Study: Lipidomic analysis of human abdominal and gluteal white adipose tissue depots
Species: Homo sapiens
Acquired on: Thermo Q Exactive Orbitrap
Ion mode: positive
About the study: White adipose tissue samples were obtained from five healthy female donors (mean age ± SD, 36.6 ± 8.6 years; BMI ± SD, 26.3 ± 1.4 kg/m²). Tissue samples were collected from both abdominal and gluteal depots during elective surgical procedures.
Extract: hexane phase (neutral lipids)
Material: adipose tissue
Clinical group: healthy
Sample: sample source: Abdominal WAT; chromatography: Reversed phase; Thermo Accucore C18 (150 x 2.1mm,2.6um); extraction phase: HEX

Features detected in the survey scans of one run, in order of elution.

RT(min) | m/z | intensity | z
3.66 | 637.3059 | 1.7e5 | 1
3.66 | 430.3899 | 1.6e5 | -
3.66 | 427.3579 | 1.1e5 | -
3.66 | 524.3746 | 4.3e4 | -
3.66 | 725.6127 | 4.1e4 | -
3.66 | 270.2148 | 4.0e4 | -
3.71 | 654.3328 | 7.2e5 | 1
3.71 | 421.3361 | 1.8e5 | -
3.75 | 370.1289 | 4.0e4 | -
3.80 | 280.2355 | 4.9e4 | -
3.80 | 466.3637 | 4.2e4 | -
3.80 | 608.3858 | 3.9e4 | -
3.84 | 418.3171 | 2.9e5 | 1
3.84 | 384.3113 | 2.9e5 | -
3.84 | 446.3485 | 9.8e4 | -
3.84 | 672.5264 | 6.7e4 | -
3.84 | 513.0954 | 5.3e4 | -
3.84 | 325.2722 | 5.0e4 | -
3.89 | 337.2353 | 2.6e5 | -
3.89 | 353.3421 | 2.2e5 | -
3.89 | 398.3999 | 1.1e5 | -
3.89 | 370.3687 | 7.6e4 | -
3.89 | 398.1742 | 4.9e4 | -
3.89 | 286.9490 | 3.9e4 | -
3.93 | 375.3222 | 3.4e5 | 1
3.93 | 476.3082 | 7.5e4 | -
3.93 | 476.3591 | 5.8e4 | -
3.93 | 460.2939 | 5.2e4 | -
3.98 | 350.3269 | 3.1e5 | 1
3.98 | 682.3640 | 3.0e5 | 1
3.98 | 256.2638 | 2.6e5 | -
3.98 | 385.2104 | 1.3e5 | -
3.98 | 628.4999 | 9.9e4 | -
4.02 | 358.3684 | 5.7e5 | 1
4.02 | 300.2901 | 4.7e5 | 1
4.02 | 298.3472 | 1.7e5 | -
4.02 | 362.8662 | 1.3e5 | -
4.02 | 400.1819 | 1.2e5 | -
4.02 | 624.4592 | 5.2e4 | -
4.02 | 398.2154 | 4.9e4 | -
4.02 | 306.3003 | 4.7e4 | -
4.02 | 507.1387 | 4.3e4 | -
4.06 | 554.1770 | 7.4e5 | 1
4.06 | 540.4477 | 2.1e5 | 1
4.06 | 582.2085 | 9.3e4 | -
4.06 | 537.1507 | 7.1e4 | -
4.06 | 580.4335 | 6.7e4 | -
4.11 | 371.1017 | 2.6e5 | 1
4.11 | 518.3699 | 2.5e5 | -
4.11 | 696.5787 | 4.7e4 | -
4.11 | 306.2427 | 4.3e4 | -
4.11 | 527.8690 | 4.2e4 | -
4.15 | 399.1786 | 5.5e5 | -
4.20 | 711.5059 | 1.1e5 | 2
4.20 | 429.2618 | 8.6e4 | -
4.20 | 780.6701 | 5.1e4 | -
4.24 | 496.4216 | 2.8e5 | 1
4.24 | 584.4737 | 1.4e5 | -
4.24 | 420.2968 | 5.6e4 | -
4.24 | 756.0330 | 5.4e4 | -
4.24 | 374.0636 | 5.3e4 | -
4.29 | 667.4797 | 2.2e5 | -
4.29 | 689.4930 | 1.5e5 | 2
4.29 | 733.5193 | 8.0e4 | 2
4.29 | 466.4112 | 7.5e4 | -
4.29 | 285.2063 | 6.9e4 | -
4.29 | 736.6096 | 6.0e4 | -
4.29 | 429.1226 | 5.5e4 | -
4.29 | 726.6240 | 4.6e4 | -
4.29 | 392.8347 | 4.4e4 | -
4.29 | 358.8545 | 4.3e4 | -
4.33 | 384.2080 | 8.8e5 | -
4.33 | 452.3953 | 3.5e5 | 1
4.33 | 646.4716 | 8.4e4 | -
4.37 | 623.4536 | 3.0e5 | -
4.37 | 645.4667 | 2.8e5 | 2
4.37 | 431.8587 | 7.4e4 | -
4.37 | 592.4201 | 7.3e4 | -
4.37 | 369.3844 | 6.2e4 | -
4.37 | 452.3381 | 5.6e4 | -
4.37 | 514.8779 | 5.4e4 | -
4.37 | 314.3422 | 5.2e4 | -
4.37 | 1008.7418 | 4.7e4 | -
4.42 | 459.2664 | 5.4e5 | -
4.42 | 408.3691 | 3.6e5 | 1
4.42 | 667.9814 | 1.5e5 | 2
4.42 | 534.3869 | 9.3e4 | -
4.42 | 964.7156 | 7.7e4 | -
4.42 | 636.5569 | 5.0e4 | -
4.42 | 356.2790 | 4.5e4 | -
4.46 | 504.3242 | 3.3e5 | -
4.46 | 393.2905 | 1.5e5 | -
4.46 | 391.3420 | 1.1e5 | -
4.46 | 282.2795 | 1.0e5 | -
4.46 | 739.6283 | 7.4e4 | -
4.46 | 602.4449 | 7.3e4 | -
4.46 | 427.3897 | 7.1e4 | -
4.46 | 261.0929 | 5.7e4 | -
4.46 | 767.6594 | 5.7e4 | -
4.51 | 407.2841 | 4.8e5 | -
